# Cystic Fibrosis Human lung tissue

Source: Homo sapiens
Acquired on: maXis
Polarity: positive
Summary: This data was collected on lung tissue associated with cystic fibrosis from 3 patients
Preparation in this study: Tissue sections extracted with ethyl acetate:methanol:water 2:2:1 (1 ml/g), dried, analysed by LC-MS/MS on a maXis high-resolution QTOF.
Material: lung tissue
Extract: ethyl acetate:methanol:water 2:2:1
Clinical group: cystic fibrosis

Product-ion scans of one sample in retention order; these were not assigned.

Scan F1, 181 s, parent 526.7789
peak_mz | rel_int
:--- | :---
291.1452 | 1000
235.1817 | 303
292.1463 | 221

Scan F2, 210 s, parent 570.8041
peak_mz | rel_int
:--- | :---
570.8040 | 1000
129.1029 | 689
213.0867 | 175
215.1375 | 137
147.1139 | 112
130.0864 | 109
415.1615 | 107
216.1325 | 92
201.0850 | 89
209.0906 | 89
567.2500 | 84
226.1163 | 83
240.1341 | 83
344.2284 | 83

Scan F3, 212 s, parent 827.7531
peak_mz | rel_int
:--- | :---
129.1021 | 1000
226.1184 | 316
240.1332 | 307
213.0876 | 275
209.0930 | 202
415.1624 | 169
130.1074 | 167
827.7518 | 164
183.1476 | 140
216.1342 | 126
244.1260 | 126
544.2025 | 116
258.1089 | 115
344.1260 | 109

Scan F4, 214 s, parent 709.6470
peak_mz | rel_int
:--- | :---
129.1016 | 1000
213.0860 | 276
226.1169 | 244
215.1367 | 184
185.0912 | 176
240.0991 | 164
102.0580 | 155
240.1340 | 146
106.0514 | 135
661.3430 | 131
217.0836 | 130
344.1292 | 129
331.1693 | 125
141.1008 | 123

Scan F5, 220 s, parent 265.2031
peak_mz | rel_int
:--- | :---
265.2042 | 1000
244.1798 | 531
235.1733 | 186
198.1553 | 182
256.2003 | 58
245.1810 | 57
207.1629 | 53
206.1734 | 48
214.1700 | 44
205.1631 | 43
215.1758 | 35
257.2035 | 30
159.1167 | 29
173.1343 | 28

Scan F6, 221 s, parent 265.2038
peak_mz | rel_int
:--- | :---
265.2032 | 1000
244.1794 | 448
198.1556 | 120
235.1746 | 96
207.1618 | 74
206.1705 | 59
245.1808 | 51
214.1691 | 48
256.1965 | 35
112.1119 | 30
110.0987 | 22
215.1778 | 21
253.1995 | 20
126.0914 | 19

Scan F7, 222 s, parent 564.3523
peak_mz | rel_int
:--- | :---
129.1013 | 1000
213.0863 | 433
564.3557 | 389
240.1349 | 343
244.1270 | 294
226.1178 | 271
262.1376 | 248
215.1374 | 206
373.1702 | 196
130.0868 | 193
201.0868 | 182
104.0533 | 177
102.0556 | 172
120.0802 | 168

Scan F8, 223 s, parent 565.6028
peak_mz | rel_int
:--- | :---
565.6027 | 1000
129.1019 | 264
240.1375 | 185
213.0858 | 130
244.1297 | 95
199.1055 | 86
226.1188 | 72
344.1264 | 68
547.3306 | 67
197.1279 | 59
409.2089 | 53
559.6010 | 51
215.1404 | 50
262.1418 | 48

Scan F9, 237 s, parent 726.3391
peak_mz | rel_int
:--- | :---
726.3441 | 1000
129.1025 | 693
240.1346 | 192
544.2068 | 160
226.1191 | 143
213.0898 | 128
294.1794 | 123
244.1294 | 93
657.2862 | 75
405.2128 | 74
415.1719 | 71
545.2086 | 66
716.2847 | 65
102.0531 | 59

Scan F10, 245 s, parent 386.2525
peak_mz | rel_int
:--- | :---
386.2529 | 1000
116.1059 | 68
158.1213 | 41

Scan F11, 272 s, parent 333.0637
peak_mz | rel_int
:--- | :---
333.0637 | 1000
240.0078 | 52

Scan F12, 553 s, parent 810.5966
peak_mz | rel_int
:--- | :---
184.0735 | 1000
810.6019 | 278
807.5684 | 112
146.9816 | 73
806.5598 | 60
808.5691 | 58
185.0769 | 51

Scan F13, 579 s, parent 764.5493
peak_mz | rel_int
:--- | :---
184.0734 | 1000

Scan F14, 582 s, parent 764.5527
peak_mz | rel_int
:--- | :---
184.0732 | 1000
125.0001 | 116
185.0763 | 89
760.5779 | 69
627.5253 | 56
762.5843 | 45
761.5591 | 44

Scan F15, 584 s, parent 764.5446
peak_mz | rel_int
:--- | :---
184.0734 | 1000
627.5375 | 104
185.0772 | 81
762.5883 | 76
761.5819 | 65
124.9991 | 57
760.5933 | 56
578.5186 | 54

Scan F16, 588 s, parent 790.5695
peak_mz | rel_int
:--- | :---
184.0732 | 1000
790.5710 | 364
146.9822 | 121
603.5336 | 62
788.6113 | 58
731.4901 | 52
607.5041 | 51
788.5481 | 50
124.9999 | 43

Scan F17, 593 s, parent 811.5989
peak_mz | rel_int
:--- | :---
184.0735 | 1000
811.6058 | 198
146.9818 | 138
808.5699 | 98
807.5654 | 94
185.0767 | 74

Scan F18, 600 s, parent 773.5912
peak_mz | rel_int
:--- | :---
184.0735 | 1000
770.5984 | 291
769.5954 | 238
185.0771 | 180
771.5933 | 113
186.0767 | 64
773.5920 | 63
125.0011 | 57
768.5611 | 54
630.5304 | 51
742.5389 | 49
636.5679 | 45

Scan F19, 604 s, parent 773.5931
peak_mz | rel_int
:--- | :---
184.0734 | 1000
769.5939 | 315
770.5969 | 164
771.5911 | 138
146.9809 | 110
125.0000 | 98
773.6010 | 95
185.0767 | 87
186.0784 | 64
768.6039 | 64
120.9627 | 55
711.4952 | 45
768.5518 | 44

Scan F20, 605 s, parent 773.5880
peak_mz | rel_int
:--- | :---
184.0735 | 1000
769.5804 | 228
185.0755 | 189
770.5939 | 153
773.5905 | 99
385.2662 | 62
186.0730 | 47
125.0012 | 43
628.5447 | 41
146.9788 | 40

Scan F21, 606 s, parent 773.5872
peak_mz | rel_int
:--- | :---
184.0733 | 1000
769.5889 | 271
185.0765 | 189
773.5859 | 156
770.5920 | 147
104.1051 | 44
146.9814 | 41

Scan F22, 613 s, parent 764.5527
peak_mz | rel_int
:--- | :---
184.0731 | 1000
764.5552 | 106
146.9820 | 77
577.5221 | 58
762.6055 | 54
185.0783 | 51
124.9996 | 46
760.5818 | 45

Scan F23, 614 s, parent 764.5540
peak_mz | rel_int
:--- | :---
184.0739 | 1000
764.5500 | 102
146.9829 | 74
185.0759 | 46

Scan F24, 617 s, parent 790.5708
peak_mz | rel_int
:--- | :---
184.0742 | 1000
790.5731 | 285
788.6123 | 93
603.5316 | 93
185.0761 | 62
125.0002 | 58
146.9824 | 57
788.5343 | 57
731.4977 | 45

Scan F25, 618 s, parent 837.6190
peak_mz | rel_int
:--- | :---
184.0734 | 1000
835.6621 | 233
834.5987 | 170
837.6226 | 167
146.9832 | 113
185.0742 | 103
768.5667 | 100
652.5959 | 98
833.5974 | 88
654.5412 | 76
835.5905 | 68
769.5603 | 55
563.5005 | 53
653.5392 | 45

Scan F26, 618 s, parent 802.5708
peak_mz | rel_int
:--- | :---
184.0740 | 1000
146.9806 | 964
623.4990 | 282
601.5178 | 227
747.4867 | 193
802.5656 | 155
800.5591 | 154
185.0730 | 152
790.5790 | 140
289.2456 | 137
186.0766 | 116
800.6494 | 97
768.5743 | 94

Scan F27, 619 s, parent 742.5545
peak_mz | rel_int
:--- | :---
184.0740 | 1000
742.5580 | 335
603.5359 | 96
146.9816 | 91
185.0773 | 55
537.4860 | 46

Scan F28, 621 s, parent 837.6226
peak_mz | rel_int
:--- | :---
184.0738 | 1000
834.5908 | 237
652.5927 | 197
837.6245 | 177
835.6656 | 168
835.5923 | 149
833.5881 | 107
146.9793 | 91
185.0759 | 73
653.5904 | 51
655.4946 | 40

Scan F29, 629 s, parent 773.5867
peak_mz | rel_int
:--- | :---
184.0739 | 1000
773.5923 | 185
769.5856 | 156
770.5943 | 138
185.0753 | 136
186.0790 | 43

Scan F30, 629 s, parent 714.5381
peak_mz | rel_int
:--- | :---
184.0739 | 1000
714.5401 | 501
577.5229 | 122
146.9806 | 89
124.9983 | 72
578.5389 | 58
185.0773 | 48
656.4566 | 45

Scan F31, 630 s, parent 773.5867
peak_mz | rel_int
:--- | :---
184.0737 | 1000
769.5862 | 207
185.0767 | 197
773.5906 | 181
770.5878 | 127
771.5935 | 40

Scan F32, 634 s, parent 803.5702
peak_mz | rel_int
:--- | :---
184.0725 | 1000
146.9815 | 641
623.5052 | 479
601.5251 | 284
768.5405 | 186
121.1056 | 156
800.5344 | 150
794.5840 | 147
624.5047 | 134
747.4791 | 133
748.4825 | 116
791.5427 | 113
599.4982 | 93
780.5637 | 93

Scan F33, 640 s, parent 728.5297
peak_mz | rel_int
:--- | :---
184.0725 | 1000
185.0712 | 54
146.9807 | 53
587.5198 | 53

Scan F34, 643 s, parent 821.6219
peak_mz | rel_int
:--- | :---
184.0736 | 1000
821.6160 | 196
817.5903 | 162
818.6019 | 134
146.9814 | 87
185.0791 | 80
124.9977 | 75
819.5923 | 45
623.4811 | 44
807.5763 | 44

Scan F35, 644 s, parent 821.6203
peak_mz | rel_int
:--- | :---
184.0733 | 1000
821.6129 | 191
146.9829 | 186
818.5834 | 141
817.5937 | 123
806.5527 | 109
125.0007 | 95
185.0771 | 63
753.5767 | 57
633.5463 | 51
570.5277 | 50
819.5876 | 48
816.5759 | 41

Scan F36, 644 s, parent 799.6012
peak_mz | rel_int
:--- | :---
184.0729 | 1000
795.6037 | 248
796.5956 | 219
185.0758 | 159
125.0015 | 133
797.6147 | 113
146.9801 | 108
799.5915 | 68
186.0765 | 59
768.5710 | 52
590.5270 | 47
790.5774 | 46

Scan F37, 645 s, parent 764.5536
peak_mz | rel_int
:--- | :---
184.0737 | 1000
146.9824 | 96
185.0739 | 64
764.5490 | 56

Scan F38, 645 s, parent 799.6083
peak_mz | rel_int
:--- | :---
184.0733 | 1000
796.6063 | 322
795.5997 | 194
185.0755 | 123
146.9804 | 117
797.6024 | 70
186.0781 | 58
125.0005 | 45
612.5088 | 45
366.1399 | 43
784.5817 | 41

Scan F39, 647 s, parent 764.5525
peak_mz | rel_int
:--- | :---
184.0732 | 1000
764.5552 | 123
146.9811 | 91
762.5875 | 53
185.0753 | 46

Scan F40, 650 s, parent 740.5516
peak_mz | rel_int
:--- | :---
184.0726 | 1000
740.5564 | 178
603.5308 | 165
146.9811 | 100
185.0747 | 52
125.0024 | 41

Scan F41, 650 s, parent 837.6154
peak_mz | rel_int
:--- | :---
184.0731 | 1000
837.6167 | 182
835.6559 | 146
146.9819 | 120
834.5878 | 120
185.0767 | 109
653.5581 | 88
833.5905 | 61
654.5673 | 44
124.9944 | 41

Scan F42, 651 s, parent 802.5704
peak_mz | rel_int
:--- | :---
184.0743 | 1000
146.9816 | 291
798.6161 | 187
799.6076 | 165
802.5711 | 133
790.5439 | 80
164.0119 | 78
623.4990 | 70
791.5920 | 69
747.4901 | 65
800.5706 | 60
185.0771 | 59
795.5527 | 59
601.5095 | 47

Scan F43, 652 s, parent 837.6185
peak_mz | rel_int
:--- | :---
184.0725 | 1000
837.6147 | 165
834.5914 | 109
146.9803 | 103
835.6540 | 83
833.5842 | 67
653.5500 | 65
186.0788 | 51
652.5991 | 49

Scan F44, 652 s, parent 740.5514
peak_mz | rel_int
:--- | :---
184.0734 | 1000
603.5328 | 151
740.5539 | 109
146.9813 | 70
185.0776 | 51

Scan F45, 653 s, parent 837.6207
peak_mz | rel_int
:--- | :---
184.0741 | 1000
837.6206 | 210
835.6660 | 148
834.5889 | 105
146.9794 | 80
835.5970 | 75
652.6060 | 74
653.5515 | 63
185.0765 | 59
124.9998 | 53
651.5111 | 44

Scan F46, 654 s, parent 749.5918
peak_mz | rel_int
:--- | :---
184.0740 | 1000
747.5746 | 176
746.5764 | 171
745.5952 | 145
185.0758 | 71
604.5334 | 69
125.0013 | 65
364.2644 | 40

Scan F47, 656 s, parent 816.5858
peak_mz | rel_int
:--- | :---
184.0732 | 1000
816.5890 | 252
813.6825 | 216
814.6844 | 160
185.0743 | 83
146.9815 | 65
812.5997 | 59
629.5435 | 48
633.5217 | 48

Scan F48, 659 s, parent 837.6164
peak_mz | rel_int
:--- | :---
184.0730 | 1000
834.5959 | 306
833.5817 | 199
837.6166 | 191
146.9817 | 139
835.6616 | 137
186.0757 | 97
835.6053 | 93
652.6008 | 90
766.5726 | 81
185.0738 | 74
650.5232 | 61
776.6043 | 58
653.5524 | 56

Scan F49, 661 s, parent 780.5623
peak_mz | rel_int
:--- | :---
184.0739 | 1000
780.5705 | 115
185.0781 | 84
146.9825 | 47

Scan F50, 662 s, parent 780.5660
peak_mz | rel_int
:--- | :---
184.0728 | 1000
780.5764 | 78
146.9794 | 50
125.0005 | 48
778.5775 | 44

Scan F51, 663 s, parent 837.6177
peak_mz | rel_int
:--- | :---
184.0732 | 1000
264.2685 | 248
833.5805 | 198
834.5861 | 163
492.4763 | 158
146.9814 | 140
837.6213 | 139
185.0759 | 117
817.5860 | 117
236.2379 | 109
835.6011 | 94
835.6432 | 87
816.5754 | 85
493.4854 | 73

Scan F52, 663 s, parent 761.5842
peak_mz | rel_int
:--- | :---
184.0734 | 1000
758.5652 | 223
759.5648 | 157
185.0761 | 95
757.5463 | 71
761.5880 | 69
146.9807 | 59

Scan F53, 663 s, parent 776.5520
peak_mz | rel_int
:--- | :---
184.0738 | 1000
774.5486 | 227
773.5886 | 169
772.6005 | 153
774.6049 | 141
756.5552 | 113
185.0757 | 110
146.9814 | 75
757.5471 | 68
776.5513 | 52
463.2133 | 50
633.5264 | 46
125.0017 | 43
186.0788 | 40

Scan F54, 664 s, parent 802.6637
peak_mz | rel_int
:--- | :---
184.0737 | 1000
185.0760 | 199
146.9810 | 152
802.6663 | 78
800.5547 | 76
798.6126 | 68
799.6177 | 68
745.4677 | 61
792.5854 | 54
766.5521 | 52
770.6120 | 51
775.5710 | 49
744.5787 | 48
791.5802 | 45

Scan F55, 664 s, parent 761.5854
peak_mz | rel_int
:--- | :---
184.0738 | 1000
758.5639 | 150
761.5900 | 107
759.5703 | 86
185.0762 | 82
757.5549 | 76
146.9820 | 75

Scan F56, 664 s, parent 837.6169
peak_mz | rel_int
:--- | :---
184.0739 | 1000
833.5879 | 293
834.5938 | 285
837.6171 | 232
264.2673 | 109
146.9816 | 101
835.5938 | 83
650.5136 | 80
492.4773 | 80
185.0757 | 75
653.5631 | 67
652.5935 | 64
649.5113 | 55
835.6620 | 54

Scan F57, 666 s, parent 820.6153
peak_mz | rel_int
:--- | :---
184.0743 | 1000
820.6188 | 310
810.6029 | 174
811.6028 | 93
185.0777 | 87
818.5994 | 87
146.9823 | 85
756.5552 | 78
817.5942 | 64
125.0021 | 57
816.5831 | 52
573.4863 | 43
649.5157 | 42
812.5992 | 41

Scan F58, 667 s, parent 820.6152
peak_mz | rel_int
:--- | :---
184.0730 | 1000
820.6171 | 222
146.9825 | 154
810.5986 | 146
185.0753 | 136
811.6030 | 88
649.5184 | 71
818.6023 | 58
817.5951 | 53
816.5800 | 42

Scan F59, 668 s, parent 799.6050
peak_mz | rel_int
:--- | :---
184.0735 | 1000
185.0787 | 105
796.6080 | 90
795.6051 | 89
799.6163 | 73
797.6130 | 66
146.9809 | 60
756.5588 | 52

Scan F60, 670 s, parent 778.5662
peak_mz | rel_int
:--- | :---
184.0730 | 1000
146.9807 | 488
577.5160 | 281
774.5381 | 148
599.5040 | 124
723.4924 | 120
125.0009 | 100
778.5552 | 91
757.5493 | 85
185.0787 | 81
734.5703 | 80
638.5491 | 77
775.5612 | 75
265.2589 | 70

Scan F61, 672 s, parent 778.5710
peak_mz | rel_int
:--- | :---
184.0725 | 1000
146.9814 | 440
577.5119 | 182
775.5410 | 138
778.5657 | 133
774.5485 | 127
599.5073 | 120
185.0785 | 115
775.6132 | 104
756.5354 | 94
124.9961 | 91
734.5616 | 77
771.5942 | 61
723.4883 | 57

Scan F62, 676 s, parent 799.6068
peak_mz | rel_int
:--- | :---
184.0734 | 1000
796.6100 | 149
185.0774 | 81
797.6300 | 79
146.9825 | 78
783.5787 | 65
782.5621 | 63
795.6093 | 62
799.6033 | 60
761.5760 | 58
124.9991 | 46

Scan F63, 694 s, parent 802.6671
peak_mz | rel_int
:--- | :---
184.0731 | 1000
146.9793 | 239
800.6561 | 148
185.0806 | 105
756.5537 | 98
802.6622 | 96
783.5842 | 78
800.5601 | 66
599.5048 | 60
782.5678 | 57
757.5383 | 56
799.6063 | 56

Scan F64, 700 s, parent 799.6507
peak_mz | rel_int
:--- | :---
184.0735 | 1000
782.5566 | 214
146.9830 | 145
185.0776 | 141
796.6232 | 112
760.5775 | 98
761.5878 | 91
797.6101 | 75
797.5239 | 73
796.5203 | 72
783.5604 | 67
795.6170 | 66
756.5441 | 47
342.3035 | 46

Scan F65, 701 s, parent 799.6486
peak_mz | rel_int
:--- | :---
184.0736 | 1000
782.5675 | 112
185.0763 | 107
760.5921 | 91
796.6169 | 83
146.9831 | 79
783.5662 | 73
761.5911 | 67
795.5998 | 58
797.6301 | 54
186.0773 | 53
723.4981 | 48

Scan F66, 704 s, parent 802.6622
peak_mz | rel_int
:--- | :---
184.0741 | 1000
800.5628 | 139
756.5424 | 134
146.9807 | 115
799.6541 | 113
802.6688 | 103
782.5649 | 90
800.6273 | 84
799.5376 | 83
599.4934 | 72
757.5588 | 54
125.0016 | 50

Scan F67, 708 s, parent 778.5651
peak_mz | rel_int
:--- | :---
184.0744 | 1000
146.9826 | 669
577.5210 | 297
599.5040 | 239
723.4840 | 146
388.2927 | 136
774.5451 | 117
637.5532 | 99
776.5473 | 90
591.5414 | 86
510.2871 | 85
467.2582 | 83
760.5881 | 76
776.6196 | 76

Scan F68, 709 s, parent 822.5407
peak_mz | rel_int
:--- | :---
184.0739 | 1000
146.9820 | 262
756.5529 | 196
551.5078 | 189
761.5798 | 169
760.5771 | 133
573.4878 | 122
811.5961 | 110
820.6163 | 105
757.5497 | 79
549.4799 | 76
822.5380 | 66
782.5515 | 64
339.2952 | 63

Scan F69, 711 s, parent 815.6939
peak_mz | rel_int
:--- | :---
184.0738 | 1000
811.6063 | 163
813.6855 | 155
812.6072 | 120
185.0774 | 88
815.6917 | 57
125.0005 | 56

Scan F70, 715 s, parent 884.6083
peak_mz | rel_int
:--- | :---
884.6081 | 1000
283.0201 | 78
184.0746 | 66
365.1117 | 43
746.5010 | 31
882.5164 | 31
603.5261 | 27
146.9854 | 26
722.5584 | 26
747.5122 | 26
366.1036 | 25
782.5642 | 25
625.5001 | 25
880.4972 | 21

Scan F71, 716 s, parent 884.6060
peak_mz | rel_int
:--- | :---
884.6072 | 1000
365.1052 | 30
283.0157 | 21
722.5384 | 17
146.9797 | 16
184.0751 | 15
347.0943 | 14
602.5129 | 9
623.4957 | 8
603.5240 | 8
723.5717 | 8

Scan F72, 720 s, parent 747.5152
peak_mz | rel_int
:--- | :---
184.0738 | 1000
745.5807 | 147
311.2536 | 142
744.5832 | 134
747.5102 | 117
185.0755 | 112
339.2914 | 100
185.9888 | 96
703.4387 | 93
734.5783 | 68
337.2689 | 64
743.5236 | 58
149.1327 | 58
312.2604 | 58

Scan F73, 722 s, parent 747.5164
peak_mz | rel_int
:--- | :---
184.0730 | 1000
744.5946 | 132
146.9799 | 114
747.5098 | 110
745.5842 | 96
339.2885 | 94
337.2738 | 91
313.2715 | 78
125.0034 | 70
603.5372 | 68
185.0776 | 63
312.2575 | 62
735.5573 | 62
734.5715 | 54

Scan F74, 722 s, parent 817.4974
peak_mz | rel_int
:--- | :---
184.0732 | 1000
339.2906 | 185
361.2748 | 149
813.6802 | 149
814.6756 | 125
817.4921 | 115
815.6920 | 108
185.0756 | 104
146.9818 | 75
625.5194 | 65
195.0011 | 64
624.5037 | 61
340.2911 | 59
362.2780 | 58

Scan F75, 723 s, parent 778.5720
peak_mz | rel_int
:--- | :---
184.0735 | 1000
146.9819 | 660
577.5176 | 469
599.4976 | 272
723.4931 | 222
778.5627 | 169
185.0775 | 107
340.2886 | 104
467.2474 | 90
774.6382 | 85
776.5312 | 82
776.6208 | 82
441.2405 | 78
265.2513 | 71

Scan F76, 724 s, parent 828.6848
peak_mz | rel_int
:--- | :---
184.0736 | 1000
146.9827 | 122
185.0761 | 115
826.6810 | 114
828.6854 | 109
825.6527 | 80
782.5703 | 78
757.5440 | 77
756.5430 | 71
649.5250 | 53
809.5842 | 48
773.5092 | 47
824.6212 | 47
826.5728 | 46

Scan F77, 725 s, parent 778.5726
peak_mz | rel_int
:--- | :---
184.0734 | 1000
146.9827 | 591
577.5168 | 149
723.4952 | 142
599.5023 | 124
776.5225 | 76
775.6426 | 73
724.4924 | 56
775.5408 | 56
441.2335 | 55
340.2920 | 53
387.2894 | 50
361.2775 | 47
185.0790 | 42

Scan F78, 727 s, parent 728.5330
peak_mz | rel_int
:--- | :---
184.0736 | 1000
728.5243 | 430
339.2900 | 203
390.2744 | 146
725.5329 | 136
340.2899 | 94
185.0780 | 91
724.5292 | 87
700.4920 | 42
125.0004 | 40

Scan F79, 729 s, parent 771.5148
peak_mz | rel_int
:--- | :---
184.0727 | 1000
760.5831 | 203
146.9824 | 129
629.5481 | 125
599.4984 | 119
761.5812 | 105
185.0748 | 99
768.5879 | 72
630.5509 | 66
125.0009 | 49
600.5068 | 47
757.5508 | 46
734.5714 | 45
338.2802 | 43

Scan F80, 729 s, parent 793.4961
peak_mz | rel_int
:--- | :---
184.0735 | 1000
793.4955 | 323
195.0022 | 300
339.2865 | 263
600.5090 | 224
337.2716 | 165
314.2739 | 128
782.5590 | 91
338.2750 | 84
621.4771 | 83
340.2918 | 82
146.9820 | 78
185.0759 | 75
313.2746 | 72

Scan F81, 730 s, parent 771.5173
peak_mz | rel_int
:--- | :---
184.0740 | 1000
760.5820 | 223
146.9829 | 90
185.0750 | 85
629.5569 | 85
761.5900 | 81
769.5054 | 69
599.4962 | 58
630.5509 | 54
768.5825 | 49

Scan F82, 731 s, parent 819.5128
peak_mz | rel_int
:--- | :---
184.0728 | 1000
819.5135 | 366
339.2873 | 319
195.0018 | 313
626.5192 | 311
627.5268 | 205
363.2865 | 191
146.9825 | 150
817.4890 | 142
340.2915 | 128
816.4875 | 118
185.0768 | 108
196.0026 | 102
816.6915 | 101

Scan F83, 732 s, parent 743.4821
peak_mz | rel_int
:--- | :---
184.0735 | 1000
743.4821 | 559
195.0034 | 398
550.4897 | 289
551.4984 | 190
549.4864 | 135
700.4717 | 100
146.9797 | 80
185.0730 | 59
121.1043 | 58
124.9971 | 56
176.9895 | 56
552.4939 | 51
575.4964 | 48

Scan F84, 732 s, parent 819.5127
peak_mz | rel_int
:--- | :---
184.0729 | 1000
339.2889 | 346
819.5096 | 293
626.5232 | 278
363.2919 | 245
195.0055 | 235
760.5819 | 213
185.0777 | 185
627.5212 | 179
817.4869 | 124
146.9831 | 119
782.5741 | 104
633.5773 | 94
816.7216 | 93

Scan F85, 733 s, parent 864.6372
peak_mz | rel_int
:--- | :---
540.5334 | 1000
522.5234 | 667
284.2929 | 612
184.0722 | 423
266.2818 | 307
541.5359 | 300
523.5268 | 286
864.6263 | 180
302.3082 | 167
264.2665 | 132
207.9971 | 127
590.5156 | 116
520.5087 | 107
285.2951 | 97

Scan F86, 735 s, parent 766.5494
peak_mz | rel_int
:--- | :---
575.5004 | 1000
184.0727 | 759
576.5040 | 426
762.5834 | 245
195.0015 | 138
763.5862 | 129
185.0759 | 119
577.5041 | 106
623.5035 | 96
337.2732 | 95
186.0761 | 91
764.5990 | 81
764.5103 | 65
766.5396 | 51

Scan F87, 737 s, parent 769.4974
peak_mz | rel_int
:--- | :---
184.0735 | 1000
769.4972 | 277
195.0020 | 268
576.5038 | 177
760.5829 | 170
146.9807 | 125
577.5100 | 108
629.5449 | 92
575.5054 | 88
756.5427 | 75
761.5889 | 70
185.0765 | 68
125.0002 | 48
578.5059 | 46

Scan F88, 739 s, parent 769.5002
peak_mz | rel_int
:--- | :---
184.0732 | 1000
195.0036 | 315
769.4998 | 250
146.9821 | 195
760.5826 | 183
577.5110 | 167
629.5466 | 131
576.5058 | 127
575.5040 | 124
185.0774 | 79
756.5473 | 76
761.5807 | 73
578.5201 | 72
599.5131 | 66

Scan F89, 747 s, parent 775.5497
peak_mz | rel_int
:--- | :---
184.0739 | 1000
339.2896 | 423
340.2959 | 130
773.6292 | 115
760.5792 | 104
772.5958 | 92
772.5212 | 92
185.0781 | 89
124.9987 | 81
773.5342 | 78
146.9828 | 77
771.5221 | 65
761.5868 | 63

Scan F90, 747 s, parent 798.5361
peak_mz | rel_int
:--- | :---
184.0740 | 1000
339.2885 | 310
798.5376 | 241
146.9816 | 176
340.2932 | 165
796.6161 | 147
195.0039 | 136
460.2522 | 118
786.5934 | 117
459.2456 | 107
795.6160 | 104
185.0778 | 104
795.5203 | 100
341.2998 | 93

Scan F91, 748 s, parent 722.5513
peak_mz | rel_int
:--- | :---
722.5518 | 1000
313.2683 | 78
685.4347 | 65
184.0723 | 65
146.9831 | 60
720.5686 | 49
147.0058 | 47
537.4839 | 43
543.4254 | 42
185.0743 | 38
361.2779 | 31
